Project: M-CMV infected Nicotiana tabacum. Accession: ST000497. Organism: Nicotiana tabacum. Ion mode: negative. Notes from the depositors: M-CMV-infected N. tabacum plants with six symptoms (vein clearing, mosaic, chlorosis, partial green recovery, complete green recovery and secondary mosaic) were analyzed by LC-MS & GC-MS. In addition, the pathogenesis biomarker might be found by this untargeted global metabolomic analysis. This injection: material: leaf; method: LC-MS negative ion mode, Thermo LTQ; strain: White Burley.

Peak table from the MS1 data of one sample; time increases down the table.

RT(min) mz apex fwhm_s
4.65 602.0 7.5e2 6
4.65 248.0 7.5e2 17
4.65 324.2 7.4e2 7
4.65 459.1 6.9e2 5
4.65 431.9 6.9e2 7
4.65 572.4 6.7e2 8
4.65 649.8 6.6e2 3
4.65 661.5 6.2e2 6
4.66 323.2 2.0e3 2
4.66 705.1 1.3e3 3
4.66 578.6 1.1e3 5
4.66 489.2 1.1e3 2
4.66 378.9 1.1e3 11
4.66 240.1 9.4e2 21
4.66 941.5 9.1e2 2
4.66 456.2 7.3e2 6
4.66 600.2 6.4e2 3
4.67 272.5 1.4e3 7
4.67 247.0 1.1e3 17
4.67 326.0 1.0e3 7
4.67 342.9 9.4e2 4
4.67 431.1 8.3e2 14
4.67 689.8 8.1e2 3
4.67 429.9 6.8e2 5
4.67 685.3 6.5e2 6
4.67 369.4 6.5e2 3
4.68 597.5 1.2e3 6
4.68 607.1 1.0e3 20
4.68 392.8 8.7e2 4
4.68 747.3 2.3e3 2
4.68 699.2 1.8e3 4
4.68 577.5 8.8e2 5
4.68 450.9 8.3e2 6
4.68 507.0 7.6e2 10
4.68 374.0 7.3e2 6
4.68 698.5 7.1e2 5
4.68 224.1 6.6e2 12
4.69 217.1 1.6e3 2
4.69 440.6 1.5e3 5
4.69 665.5 8.5e2 3
4.69 419.2 7.5e2 4
4.69 367.5 7.4e2 7
4.69 218.2 6.8e2 10
4.70 239.0 3.0e3 2
4.70 368.2 1.5e3 2
4.70 420.9 8.8e2 12
4.70 372.1 8.6e2 3
4.70 463.0 8.2e2 3
4.70 398.7 7.9e2 3
4.70 604.6 7.2e2 4
4.70 258.3 7.0e2 5
4.70 583.9 6.8e2 4
4.71 272.9 2.0e3 28
4.71 209.1 1.8e3 6
4.71 418.5 1.3e3 4
4.71 406.7 1.0e3 2
4.71 357.4 1.0e3 4
4.71 400.2 8.5e2 12
4.71 417.1 8.3e2 3
4.71 508.1 7.5e2 3
4.72 482.9 1.1e3 10
4.72 337.2 1.1e3 3
4.72 280.5 8.7e2 8
4.72 562.5 8.4e2 4
4.72 344.6 8.2e2 6
4.72 321.4 7.4e2 6
4.72 559.4 7.4e2 5
4.72 499.3 1.7e3 7
4.72 683.4 1.3e3 5
4.72 599.5 9.5e2 5
4.72 591.1 8.3e2 3
4.72 540.0 6.2e2 7
4.73 90.1 3.0e3 32
4.73 160.3 2.8e3 5
4.73 652.5 1.3e3 4
4.73 634.8 1.1e3 4
4.73 348.8 8.6e2 9
4.73 696.2 7.2e2 4
4.73 278.4 7.0e2 7
4.73 546.3 6.8e2 3
4.73 751.0 6.7e2 10
4.73 396.2 6.3e2 3
4.74 715.1 4.4e3 2
4.74 372.7 2.2e3 2
4.74 568.4 1.1e3 4
4.74 576.6 8.1e2 2
4.74 737.3 7.8e2 4
4.74 386.8 6.9e2 3
4.74 740.0 6.8e2 3
4.75 261.2 1.5e3 4
4.75 567.5 1.3e3 2
4.75 817.6 7.9e2 5
4.75 447.0 6.7e2 6
4.75 602.0 6.6e2 3
4.75 596.2 6.3e2 7
4.76 588.1 4.0e3 1
4.76 270.3 2.4e3 2
4.76 398.9 1.5e3 2
4.76 504.8 1.4e3 3
4.76 582.5 1.0e3 2
4.76 629.4 8.5e2 5
4.76 301.2 8.4e2 3
4.76 545.4 7.9e2 11
4.76 416.2 7.4e2 5
4.76 458.7 7.0e2 7
4.76 596.9 7.0e2 6
4.76 706.5 6.9e2 4
4.76 708.3 6.8e2 5
4.76 583.5 6.5e2 8
4.76 481.4 6.3e2 7
4.76 569.1 3.8e3 2
4.76 329.3 3.1e3 3
4.76 609.3 1.9e3 3
4.76 631.3 1.5e3 3
4.76 649.2 1.3e3 6
4.76 472.9 1.3e3 2
4.76 491.4 9.2e2 5
4.76 603.2 7.6e2 9
4.76 813.2 7.2e2 4
4.76 421.2 7.2e2 4
4.76 221.3 7.2e2 5
4.76 625.3 6.7e2 4
4.76 840.2 6.4e2 2
4.76 460.6 6.4e2 5
4.76 282.3 6.4e2 4
4.77 370.9 1.8e3 7
4.77 356.2 1.0e3 13
4.77 398.3 9.4e2 5
4.77 480.1 9.1e2 2
4.77 666.6 6.5e2 3
4.77 323.3 6.3e2 6
4.78 343.3 1.6e3 3
4.78 328.4 1.4e3 6
4.78 715.4 1.0e3 3
4.78 462.1 8.7e2 6
4.78 713.5 8.4e2 5
4.78 388.5 8.2e2 6
4.78 347.0 7.7e2 7
4.78 647.6 7.1e2 9
4.78 793.5 6.5e2 3
4.78 636.0 6.5e2 7
4.78 695.1 6.2e2 4
4.79 327.2 2.6e3 2
4.79 374.5 1.1e3 2
4.79 341.2 8.4e2 11
4.79 392.4 7.9e2 5
4.79 314.4 6.5e2 2
4.79 449.9 6.2e2 4
4.79 689.3 6.2e2 6
4.80 709.5 2.6e3 1
4.80 634.3 6.6e2 3
4.80 445.3 6.2e2 5
4.80 423.3 3.4e3 2
4.80 561.4 1.2e3 3
4.80 524.4 1.1e3 3
4.80 483.3 1.1e3 3
4.80 363.0 7.4e2 4
4.80 708.5 7.4e2 6
4.80 548.3 6.8e2 5
4.80 724.0 6.7e2 4
4.81 372.7 1.6e3 3
4.81 419.0 9.7e2 11
4.81 519.5 8.5e2 3
4.81 320.9 8.2e2 16
4.81 673.1 7.3e2 11
4.81 615.9 7.2e2 10
4.81 396.0 7.1e2 5
4.81 556.5 6.3e2 5
4.81 718.7 6.2e2 2
4.82 264.5 2.1e3 15
4.82 548.9 9.4e2 7
4.82 456.6 9.3e2 5
4.82 372.1 9.2e2 4
4.82 278.5 9.1e2 3
4.82 353.2 8.7e2 4
4.82 552.8 8.2e2 7
4.82 286.6 6.8e2 6
4.82 410.5 6.4e2 3
4.82 450.4 6.3e2 8
4.83 469.2 1.6e3 3
4.83 575.3 9.5e2 3
4.83 508.4 8.8e2 3
4.83 509.3 8.4e2 5
4.83 552.2 7.5e2 2
4.83 672.5 7.3e2 11
4.83 586.6 6.5e2 4
4.83 653.0 6.5e2 5
4.84 525.3 9.2e2 20
4.84 530.5 8.8e2 6
4.84 320.6 8.5e2 10
4.84 539.4 8.1e2 8
4.84 354.2 6.9e2 8
4.84 725.3 6.8e2 3
4.84 819.5 6.7e2 4
4.84 650.5 6.4e2 5
4.84 383.3 1.5e3 4
4.84 665.6 1.2e3 5
4.84 418.2 9.4e2 7
4.84 367.5 8.8e2 4
4.84 546.7 8.5e2 8
4.84 384.6 7.9e2 11
4.84 361.3 6.4e2 4
4.84 622.3 6.2e2 2
4.85 111.0 1.9e3 4
4.85 507.2 9.6e2 4
4.85 665.2 9.6e2 5
4.85 687.9 8.4e2 5
4.85 687.2 8.4e2 4
4.85 476.6 7.6e2 5
4.85 591.6 7.5e2 4
4.85 560.8 6.2e2 7
4.86 521.4 2.2e3 18
4.86 499.4 2.1e3 2
4.86 681.2 1.7e3 4
4.86 264.2 1.6e3 3
4.86 645.5 1.5e3 4
4.86 501.4 1.4e3 14
4.86 713.1 9.5e2 5
4.86 772.7 8.0e2 8
4.86 465.2 6.4e2 3
4.87 144.2 3.3e3 13
4.87 357.3 2.9e3 3
4.87 352.9 1.2e3 2
4.87 370.5 1.1e3 3
4.87 502.4 9.5e2 11
4.87 433.3 7.3e2 3
4.87 704.5 6.8e2 2
4.87 365.5 6.2e2 10
4.88 279.1 1.5e3 9
4.88 355.2 1.1e3 3
4.88 520.8 9.1e2 5
4.88 709.3 8.9e2 2
4.88 140.1 8.1e2 23
4.88 564.6 6.5e2 2
4.88 368.8 6.4e2 10
4.88 505.4 3.4e3 2
4.88 489.3 3.0e3 2
4.88 619.3 2.1e3 2
4.88 482.3 1.7e3 2
4.88 413.2 1.2e3 2
4.88 282.3 1.2e3 2
4.88 670.7 8.4e2 10
4.88 694.4 7.0e2 2
4.88 565.5 6.5e2 5
4.89 588.7 1.7e3 3
4.89 426.1 1.1e3 2
4.89 314.2 8.0e2 4
4.89 324.7 7.0e2 3
4.89 716.9 6.8e2 3
4.89 340.4 6.7e2 2
4.89 672.1 6.6e2 3
4.89 386.2 6.4e2 4
4.89 473.7 6.4e2 4
4.89 516.5 6.2e2 4
4.90 325.3 3.2e3 2
4.90 834.9 1.9e3 4
4.90 498.9 1.1e3 4
4.90 348.8 9.4e2 11
4.90 459.4 8.9e2 5
4.90 588.3 8.9e2 5
4.90 543.1 8.8e2 6
4.90 414.3 8.5e2 9
4.90 427.2 7.4e2 3
4.90 607.2 7.2e2 5
4.90 486.7 6.7e2 4
4.90 610.5 6.4e2 5
4.90 569.5 6.4e2 4
4.91 381.2 3.6e3 2
4.91 380.1 2.7e3 1
4.91 382.2 2.2e3 2
4.91 696.5 9.0e2 3
4.91 432.7 8.4e2 9
4.91 643.5 6.6e2 4
4.91 492.4 6.4e2 13
4.91 698.6 6.2e2 4
4.92 667.5 4.8e3 5
4.92 397.3 2.4e3 2
4.92 440.8 2.2e3 6
4.92 631.3 1.1e3 6
4.92 498.5 7.7e2 6
4.92 665.5 7.5e2 2
4.92 453.1 7.4e2 7
4.92 639.3 7.2e2 5
4.92 750.5 7.1e2 4
4.92 338.5 6.3e2 7
4.92 520.5 1.4e3 3
4.92 522.2 1.2e3 3
4.92 547.6 1.1e3 3
4.92 502.7 1.1e3 5
4.92 440.0 1.0e3 4
4.92 708.6 9.8e2 5
4.92 689.3 7.8e2 4
4.92 481.3 6.9e2 3
4.92 330.2 6.5e2 4
4.92 538.8 6.5e2 3
4.92 876.9 6.5e2 3
4.92 404.4 6.3e2 8
4.93 645.2 1.8e3 3
4.93 265.5 7.9e2 4
4.93 653.3 7.4e2 12
4.93 596.3 7.4e2 5
4.93 540.9 7.0e2 5
4.93 286.2 6.9e2 4
4.93 578.8 6.4e2 3
4.94 503.4 2.6e3 4
4.94 252.6 1.3e3 4
4.95 106.1 3.0e3 6
4.95 272.6 2.2e3 3
4.95 96.2 1.4e3 5
4.95 337.2 1.1e3 3
4.95 344.4 1.1e3 4
4.95 388.9 1.0e3 7
4.95 545.5 8.6e2 5
4.95 655.2 7.0e2 4
4.95 606.0 6.7e2 7
4.95 587.4 6.5e2 11
4.95 629.0 6.4e2 12
4.96 263.2 2.8e3 2
4.96 211.1 2.2e3 2
4.96 668.6 1.9e3 7
4.96 238.3 1.3e3 2
4.96 715.2 1.2e3 3
4.96 439.1 1.1e3 7
4.96 775.6 9.9e2 5
4.96 351.2 9.2e2 7
4.96 689.6 9.1e2 13
4.96 686.5 8.5e2 2
4.96 411.0 8.0e2 3
4.96 82.2 7.3e2 2
4.96 623.0 6.6e2 8
4.96 551.1 6.2e2 11
4.96 461.3 1.8e3 2
4.96 370.2 8.6e2 3
4.96 712.6 8.3e2 8
4.96 544.6 7.2e2 9
4.96 472.7 6.2e2 3
4.97 265.1 3.9e3 2
4.97 569.4 3.8e3 3
4.97 627.1 1.5e3 7
4.97 591.0 1.1e3 6
4.97 707.2 1.0e3 4
4.97 399.0 7.5e2 11
4.97 614.8 7.5e2 5
4.97 336.5 6.9e2 6
4.97 259.0 6.2e2 4
4.98 315.1 2.6e3 2
4.98 519.0 1.8e3 5
4.98 573.6 8.4e2 8
4.98 424.9 8.3e2 6
4.98 302.4 6.6e2 2
4.98 670.4 6.3e2 4
4.99 381.2 3.7e3 3
4.99 236.2 1.4e3 3
4.99 363.2 9.5e2 10
4.99 376.0 7.7e2 4
4.99 555.4 7.0e2 4
4.99 964.6 6.8e2 3
4.99 624.5 6.4e2 9
5.00 307.3 2.2e3 2
5.00 586.4 1.0e3 13
5.00 731.3 9.3e2 6
5.00 512.8 9.1e2 3
5.00 502.9 8.3e2 4
5.00 559.7 8.1e2 14
5.00 465.4 7.9e2 5
5.00 741.9 7.0e2 5
5.00 396.1 6.2e2 4
5.00 323.3 3.7e3 2
5.00 699.1 3.6e3 2
5.00 613.8 1.3e3 3
5.00 583.5 1.1e3 10
5.00 434.7 1.0e3 3
5.00 647.3 9.3e2 4
5.00 557.4 8.3e2 10
5.00 582.5 7.3e2 4
5.00 258.3 6.6e2 4
5.00 642.5 6.5e2 6
5.01 507.5 3.6e3 2
5.01 373.3 1.6e3 3
5.01 613.3 9.1e2 6
5.01 664.7 6.9e2 9
5.01 369.2 6.6e2 5
5.01 296.3 6.4e2 2
5.02 401.0 4.5e3 17
5.02 286.8 1.3e3 3
5.02 527.4 1.2e3 4
5.02 663.0 8.6e2 14
5.02 674.7 8.3e2 8
5.03 144.3 5.6e3 4
5.03 372.5 1.8e3 13
5.03 356.3 1.3e3 5
5.03 579.0 7.8e2 4
5.03 588.4 7.8e2 4
5.03 405.1 7.8e2 6
5.03 350.2 7.6e2 8
5.03 176.2 7.5e2 4
5.03 250.9 4.5e3 12
5.03 385.3 3.4e3 3
5.03 665.4 1.4e3 6
5.03 649.5 1.2e3 10
